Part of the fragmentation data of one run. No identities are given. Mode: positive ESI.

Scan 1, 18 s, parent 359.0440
m/z intensité
359.0438 100
341.0309 1
315.0529 4
313.0370 2
301.0379 14
287.0586 16
283.0268 2
271.0639 2
270.0515 2
269.0483 54
257.0483 8
255.0328 9
243.0324 2
226.0062 4
204.0244 13
199.9905 17
191.0407 2
189.0611 3
178.0086 2
175.0455 2
160.0343 3
146.0189 4
138.0526 4
135.0032 2
134.0188 5
132.0031 10
80.9480 2
62.9822 8

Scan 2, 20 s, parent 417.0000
m/z intensité
381.0258 100
359.0431 3
337.0348 5
323.0183 5
295.0244 4
255.0322 12
242.0184 3
199.9906 31
180.9046 3
135.0030 5
80.9481 9
62.9824 3

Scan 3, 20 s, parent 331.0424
m/z intensité
305.0650 33
288.0574 6
287.0547 100
269.0442 38
261.0757 15
251.0335 6
245.0438 5
243.0652 74
231.0653 8
225.0547 66
217.0859 13
213.0542 5
201.0542 10
200.0231 8
199.0754 24
197.0598 6
183.0438 6
182.0335 5
181.0644 8
172.0279 5
164.0230 14
144.0331 7
142.0174 10
130.0176 6
128.0020 6
125.1073 8
72.9600 7
56.9652 44

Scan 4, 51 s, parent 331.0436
m/z intensité
331.0459 50
308.8958 4
305.0653 29
288.0572 5
287.0551 100
269.0443 37
261.0754 15
243.0651 73
241.0495 5
231.0651 8
225.0546 59
218.0332 5
217.0854 12
213.0531 4
201.0549 5
200.0243 5
199.0760 27
197.0601 4
181.0646 5
173.0589 4
172.0276 6
164.0227 14
146.0128 5
144.0331 6
130.0177 6
125.1073 19
72.9599 4
56.9652 39

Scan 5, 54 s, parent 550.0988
m/z intensité
346.0103 7
302.0192 7
205.0972 29
189.0740 5
188.0705 100
159.0920 3
146.0600 17
144.0807 3
112.0996 5

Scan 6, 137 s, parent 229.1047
m/z intensité
229.1046 100
211.1258 8
118.8701 7

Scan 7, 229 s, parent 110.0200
m/z intensité
96.0092 14
90.9477 2
88.0043 3
87.0041 100
86.0065 3
81.0700 2
77.9987 5
72.9373 4
67.0545 6

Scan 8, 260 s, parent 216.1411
m/z intensité
216.1415 99
176.1464 13
170.9835 7
169.9479 9
151.9375 100
133.9269 37
127.9139 6
92.0526 12

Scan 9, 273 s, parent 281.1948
m/z intensité
281.1942 100
221.1619 27
142.0463 5
114.0437 5
83.0861 5
83.0216 13

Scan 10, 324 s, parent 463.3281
m/z intensité
184.9351 100
147.8966 82
69.0339 77

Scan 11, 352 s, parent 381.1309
m/z intensité
381.1310 100
302.0204 11
266.2479 5
112.0996 22
62.9179 4

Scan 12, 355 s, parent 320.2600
m/z intensité
320.2556 100
274.8520 26
256.8407 25
246.8554 7
133.0865 7
89.0596 13

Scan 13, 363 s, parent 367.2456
m/z intensité
367.2456 100
351.1182 3
323.9999 9
290.2652 2
264.9884 13
211.8916 2
73.0822 2

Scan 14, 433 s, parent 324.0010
m/z intensité
324.0013 18
291.1977 5
282.9987 5
264.9878 100
239.0089 23
238.0019 9
212.9693 17
198.9541 26
196.9982 16
196.9386 5
195.9660 7
181.9512 10
158.9586 6
134.0078 4
107.0580 5
105.0424 6
72.0757 4
55.0598 3

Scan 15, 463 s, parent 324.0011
m/z intensité
324.0010 18
282.9985 14
281.9910 7
264.9881 100
251.9808 6
239.0088 17
238.0013 7
222.9545 4
212.9691 16
198.9538 30
196.9984 15
196.9390 4
195.9660 4
181.9507 16
167.9728 4
158.9584 6
151.8853 3
119.9956 3
112.9722 3
112.9296 4
107.0581 6
56.0429 3

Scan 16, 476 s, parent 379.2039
m/z intensité
351.1827 5
337.1690 6
334.1738 7
333.1723 54
316.1644 8
315.1612 100
313.1451 20
297.1503 17
295.1354 23
293.1194 22
154.8412 4
65.0081 3

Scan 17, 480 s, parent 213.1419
m/z intensité
213.1417 12
195.1309 3
172.9569 6
167.9510 8
149.9404 100
148.9686 3
145.0424 4
131.9298 36
129.0478 3
108.9138 2
90.9031 11
88.0759 2

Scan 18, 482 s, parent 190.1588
m/z intensité
190.1589 100
167.9953 4
167.9510 6
149.9401 4
149.0233 20
63.9731 2

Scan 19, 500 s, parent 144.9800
m/z intensité
144.9820 3
122.9697 1
121.9661 100
103.9555 13
62.9294 21

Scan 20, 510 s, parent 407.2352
m/z intensité
373.9316 8
361.2039 28
343.1929 100
341.1807 8
325.1824 27
323.1670 22
321.1529 12
235.9340 7
185.8871 6
160.0038 6
148.0927 6
120.8360 7
96.0926 6
56.9639 5

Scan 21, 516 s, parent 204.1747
m/z intensité
204.1746 42
154.9902 9
131.9742 53
130.9767 1
113.9636 100
112.9665 3
90.9477 3
72.9373 8
71.9295 1

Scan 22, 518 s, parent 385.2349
m/z intensité
385.2361 100
186.2022 21
117.0515 18
92.0529 28
92.0165 18
90.8937 17
90.0928 17

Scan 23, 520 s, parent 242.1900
m/z intensité
242.1905 100
77.0874 3
54.9447 3

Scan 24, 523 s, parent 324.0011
m/z intensité
324.0017 30
282.9992 14
281.9905 10
280.0103 4
265.9901 4
264.9879 100
251.9799 8
239.0094 18
238.0012 10
222.9541 4
220.9976 4
212.9697 20
202.0609 2
200.9699 4
198.9535 31
196.9985 19
196.9381 10
195.9665 8
186.9896 2
182.9957 3
181.9514 14
165.9558 4
158.9587 17
129.9321 3
112.9293 9
107.0581 14
105.0424 7
64.0161 3

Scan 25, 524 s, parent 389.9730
m/z intensité
389.9717 37
373.3226 5
346.9845 5
345.9845 55
321.9837 32
317.9531 4
304.9788 16
301.9929 66
291.9722 100
279.0301 5
279.0037 46
273.9624 35
271.9833 5
264.9628 5
261.9980 6
253.0247 10
251.9930 6
223.9611 5
222.9511 8
218.9556 13
204.9411 10
169.9246 6
149.8988 19
146.0186 49
132.0032 73
104.9925 6
62.9821 4

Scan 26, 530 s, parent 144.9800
m/z intensité
144.9821 2
122.9697 1
121.9661 100
103.9555 15
62.9294 19

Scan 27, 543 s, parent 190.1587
m/z intensité
190.1590 100
149.0232 20
98.8694 2
96.9814 2
67.0760 2

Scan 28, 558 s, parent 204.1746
m/z intensité
204.1744 40
195.7801 2
171.1699 2
154.9902 8
131.9742 51
113.9636 100
77.8943 2
72.9373 8
50.9659 2

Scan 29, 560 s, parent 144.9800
m/z intensité
144.9821 4
122.9697 1
121.9661 100
103.9555 11
80.9395 1
62.9294 20

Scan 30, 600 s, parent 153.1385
m/z intensité
153.1385 100
115.0602 4
101.0105 5
100.0135 5
98.0074 11
89.0022 7
88.0041 5
61.0113 4

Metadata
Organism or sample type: Rattus norvegicus
Instrument: Q Exactive
Study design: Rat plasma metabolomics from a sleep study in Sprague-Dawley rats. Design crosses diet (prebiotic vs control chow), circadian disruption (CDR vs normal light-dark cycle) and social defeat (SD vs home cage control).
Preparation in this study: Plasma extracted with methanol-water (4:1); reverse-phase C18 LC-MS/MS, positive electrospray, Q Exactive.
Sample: material: blood plasma; time: day 60; light cycle: normal light-dark; treatment: prebiotic diet; method: C18 reverse phase, positive mode, Q Exactive; latitude and longitude as deposited: 40.10 N, 102.50 W; strain: Sprague-Dawley; extract: methanol-water (4:1)
Title: ONR Primary - Rat - plasma
Keywords: GNPS, ONR, sleep, metabolomics
Repository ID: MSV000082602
